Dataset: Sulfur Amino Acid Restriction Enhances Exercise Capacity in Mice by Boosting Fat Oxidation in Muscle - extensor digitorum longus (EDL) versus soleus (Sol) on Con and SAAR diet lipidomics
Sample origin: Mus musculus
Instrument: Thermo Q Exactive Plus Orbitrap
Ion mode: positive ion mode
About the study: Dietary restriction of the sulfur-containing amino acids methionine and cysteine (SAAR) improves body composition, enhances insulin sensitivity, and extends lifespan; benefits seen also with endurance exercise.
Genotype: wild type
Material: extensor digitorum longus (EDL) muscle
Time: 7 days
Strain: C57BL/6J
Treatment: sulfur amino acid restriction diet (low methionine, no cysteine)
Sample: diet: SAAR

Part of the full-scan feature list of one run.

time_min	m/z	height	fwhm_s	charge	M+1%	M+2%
10.03	799.694	2.7e5	18	-	-	-
10.03	345.279	2.5e5	131	-	-	-
10.03	422.383	2.4e5	11	-	-	-
10.03	320.266	2.0e5	11	-	-	-
10.05	283.205	6.7e5	12	-	-	-
10.05	992.746	3.0e5	10	1	51	-
10.05	812.706	2.5e5	13	-	-	-
10.05	379.393	2.2e5	14	-	-	-
10.07	739.574	9.7e5	15	1	58	-
10.07	568.478	4.6e5	12	-	-	-
10.07	834.730	4.6e5	14	-	-	-
10.07	701.025	3.9e5	13	1	57	-
10.07	874.760	3.4e5	15	1	48	-
10.07	816.718	3.1e5	34	1	60	-
10.07	337.213	2.2e5	10	-	-	-
10.07	493.415	2.2e5	17	-	-	-
10.09	790.703	1.8e6	15	1	48	14
10.09	797.687	1.6e6	15	1	52	-
10.09	384.325	1.4e6	13	1	28	-
10.09	718.645	1.4e6	13	1	46	15
10.09	760.692	1.2e6	18	1	54	14
10.09	846.729	9.1e5	18	1	60	17
10.09	319.263	9.0e5	11	-	-	-
10.09	860.744	8.7e5	17	1	52	21
10.09	732.661	6.9e5	17	1	49	-
10.09	832.713	4.1e5	15	1	57	-
10.09	505.389	2.7e5	14	2	45	-
10.09	698.543	2.1e5	15	-	-	-
10.09	479.399	2.0e5	18	-	-	-
10.12	310.154	1.1e6	10	1	21	-
10.12	463.414	5.1e5	31	1	33	-
10.12	702.209	4.4e5	7	1	49	-
10.12	811.702	3.8e5	15	-	-	-
10.12	790.509	3.1e5	11	1	57	-
10.12	486.451	2.0e5	19	-	-	-
10.14	533.280	1.7e6	11	1	44	-
10.14	948.719	6.2e5	11	1	46	-
10.14	804.488	4.6e5	11	1	64	-
10.14	477.384	4.3e5	10	-	-	-
10.14	835.732	2.3e5	14	-	-	-
10.14	556.494	2.1e5	72	-	-	-
10.16	310.310	6.1e5	10	1	22	-
10.16	491.400	5.2e5	24	-	-	-
10.16	459.415	2.9e5	10	-	-	-
10.16	503.399	2.2e5	13	-	-	-
10.19	485.431	5.3e5	11	1	32	-
10.19	473.431	2.3e5	8	-	-	-
10.19	466.462	2.2e5	10	-	-	-
10.21	365.302	1.4e6	11	1	20	-
10.21	367.357	5.9e5	15	1	25	-
10.21	408.308	5.6e5	10	1	36	-
10.21	654.515	3.2e5	11	-	-	-
10.21	431.384	2.7e5	10	-	-	-
10.21	461.363	1.9e5	13	-	-	-
10.23	325.310	1.6e6	14	1	22	-
10.23	361.310	7.7e5	80	1	24	-
10.23	904.693	5.8e5	13	1	58	18
10.23	524.452	3.7e5	10	-	-	-
10.23	788.544	3.2e5	22	1	57	-
10.23	361.331	2.8e5	10	-	-	-
10.26	332.294	1.5e6	10	1	24	-
10.26	494.493	1.2e6	10	1	31	-
10.26	532.355	1.2e6	10	1	36	-
10.26	468.477	7.9e5	11	1	37	-
10.26	270.279	5.8e5	10	-	-	-
10.26	407.388	4.8e5	14	1	27	-
10.26	576.381	4.4e5	10	1	36	-
10.26	442.425	3.4e5	13	1	33	-
10.26	558.371	2.9e5	10	1	51	-
10.28	546.371	1.6e6	10	1	34	-
10.28	417.370	1.0e6	11	1	28	-
10.28	560.386	6.7e5	10	1	39	-
10.28	440.446	6.0e5	11	1	33	-
10.28	482.493	5.4e5	11	1	31	-
10.28	836.543	3.2e5	28	1	55	-
10.28	679.635	3.1e5	10	1	43	-
10.28	847.552	2.2e5	27	-	-	-
10.28	297.279	2.0e5	28	-	-	-
10.30	328.321	1.2e6	10	1	20	-
10.30	447.381	7.1e5	11	1	27	-
10.30	524.504	3.6e5	16	1	35	-
10.30	425.398	2.8e5	11	-	-	-
10.30	898.581	2.7e5	34	1	52	-
10.33	538.520	1.0e6	16	1	34	-
10.33	276.240	4.3e5	27	-	-	-
10.33	564.535	4.2e5	17	1	38	-
10.33	764.544	3.3e5	24	1	54	-
10.33	492.403	2.3e5	25	-	-	-
10.33	561.499	2.1e5	13	-	-	-
10.33	487.412	1.9e5	16	-	-	-
10.35	482.457	1.2e6	16	1	31	-
10.35	552.535	1.1e6	14	1	43	-
10.35	364.214	1.0e6	10	-	-	-
10.35	860.667	7.6e5	11	1	53	13
10.35	566.551	4.4e5	17	1	39	-
10.35	715.598	2.0e5	8	1	53	-
10.35	786.708	2.0e5	14	-	-	-
10.37	418.310	1.6e6	13	1	31	-
10.37	699.604	1.3e6	11	1	46	-
10.37	505.415	5.2e5	14	1	50	-
10.37	382.310	4.9e5	10	1	35	-
10.37	610.489	3.2e5	11	1	40	-
10.37	291.195	2.3e5	11	-	-	-
10.37	411.419	2.3e5	10	-	-	-
10.37	495.441	2.2e5	17	-	-	-
10.40	411.310	4.4e5	16	-	-	-
10.40	480.426	3.3e5	11	-	-	-
10.40	370.331	2.9e5	14	-	-	-
10.40	798.708	2.8e5	13	1	54	-
10.40	772.693	2.3e5	11	1	37	-
10.42	428.337	8.4e5	14	1	24	-
10.42	856.534	4.7e5	32	-	-	-
10.42	676.304	3.4e5	39	-	-	-
10.42	433.292	2.5e5	17	-	-	-
10.42	352.321	2.0e5	18	-	-	-
10.45	816.640	9.2e5	11	1	46	12
10.45	994.589	2.4e5	10	1	75	-
10.45	557.339	2.3e5	10	-	-	-
10.45	331.263	1.9e5	23	-	-	-
10.47	305.245	7.9e5	9	1	21	-
10.47	261.221	2.2e5	13	-	-	-
10.47	300.289	2.2e5	9	-	-	-
10.49	674.288	8.7e5	10	1	29	-
10.49	702.214	7.8e5	10	1	57	38
10.49	425.341	4.0e5	77	1	29	-
10.49	715.634	3.4e5	11	1	52	-
10.49	622.577	2.6e5	39	-	-	-
10.49	857.537	2.3e5	32	-	-	-
10.52	431.384	4.6e5	10	1	22	-
10.52	408.308	4.6e5	10	-	-	-
10.52	459.415	3.8e5	10	-	-	-
10.52	566.463	2.8e5	11	-	-	-
10.52	286.224	2.6e5	13	-	-	-
10.52	473.431	2.4e5	8	-	-	-
10.54	485.431	9.6e5	11	1	30	-
10.54	346.295	4.9e5	10	-	-	-
10.54	371.294	2.8e5	136	-	-	-
10.56	373.310	1.1e6	79	1	26	-
10.56	772.615	1.1e6	11	1	42	11
10.56	709.681	9.7e5	11	1	52	12
10.56	383.243	8.8e5	10	1	18	-
10.56	405.225	8.0e5	10	-	-	-
10.56	407.279	7.3e5	8	1	16	-
10.56	365.232	6.6e5	10	-	-	-
10.56	820.521	5.4e5	11	1	51	22
10.56	351.250	3.6e5	10	-	-	-
10.56	523.472	2.7e5	25	-	-	-
10.56	448.415	2.5e5	39	-	-	-
10.56	306.276	2.5e5	11	-	-	-
10.56	317.284	2.4e5	66	-	-	-
10.56	334.310	2.3e5	20	-	-	-
10.56	462.430	2.0e5	79	-	-	-
10.56	460.415	2.0e5	66	-	-	-
10.56	436.400	2.0e5	10	-	-	-
10.56	421.404	1.9e5	13	-	-	-
10.59	779.471	6.5e5	11	1	53	12
10.59	540.499	5.0e5	30	1	36	-
10.59	396.326	4.1e5	14	-	-	-
10.59	259.169	2.7e5	14	-	-	-
10.59	424.238	2.4e5	10	-	-	-
10.59	688.500	2.4e5	10	1	41	-
10.59	472.415	2.1e5	69	-	-	-
10.61	692.299	4.9e5	21	1	33	-
10.61	341.160	4.4e5	11	-	-	-
10.61	327.229	2.7e5	30	-	-	-
10.66	473.282	1.4e6	10	1	30	-
10.66	828.755	8.7e5	11	1	61	17
10.66	560.387	7.1e5	10	1	36	-
10.66	546.371	6.0e5	10	1	30	-
10.66	816.755	4.5e5	10	1	60	-
10.66	574.403	3.3e5	10	1	40	-
10.66	313.216	3.1e5	10	-	-	-
10.66	352.191	2.8e5	10	-	-	-
10.66	590.398	2.4e5	10	1	51	-
10.66	324.326	2.2e5	11	-	-	-
10.68	395.388	1.6e6	10	1	25	-
10.68	728.588	1.1e6	10	1	38	9
10.68	500.431	6.3e5	15	1	33	-
10.68	751.632	6.0e5	20	1	57	-
10.68	703.200	4.6e5	14	-	-	-
10.68	477.467	4.2e5	13	1	38	-
10.68	572.387	2.6e5	10	1	33	-
10.68	522.437	2.5e5	10	-	-	-
10.68	787.703	2.2e5	14	-	-	-
10.70	701.205	8.0e5	13	-	-	-
10.70	411.383	3.8e5	11	-	-	-
10.70	305.247	3.4e5	42	-	-	-
10.70	723.186	2.2e5	11	-	-	-
10.73	496.472	2.1e5	45	-	-	-
10.75	298.310	4.5e5	11	-	-	-
10.75	800.495	2.6e5	11	1	55	-
10.75	418.331	2.0e5	11	-	-	-
10.77	982.626	6.3e5	13	1	59	19
10.77	493.462	2.9e5	31	-	-	-
10.77	349.211	2.6e5	13	-	-	-
10.80	341.305	1.6e6	11	1	23	-
10.80	359.315	1.5e6	11	1	19	-
10.80	510.488	5.0e5	32	1	30	-
10.80	346.310	4.6e5	10	-	-	-
10.80	615.345	4.5e5	10	1	35	-
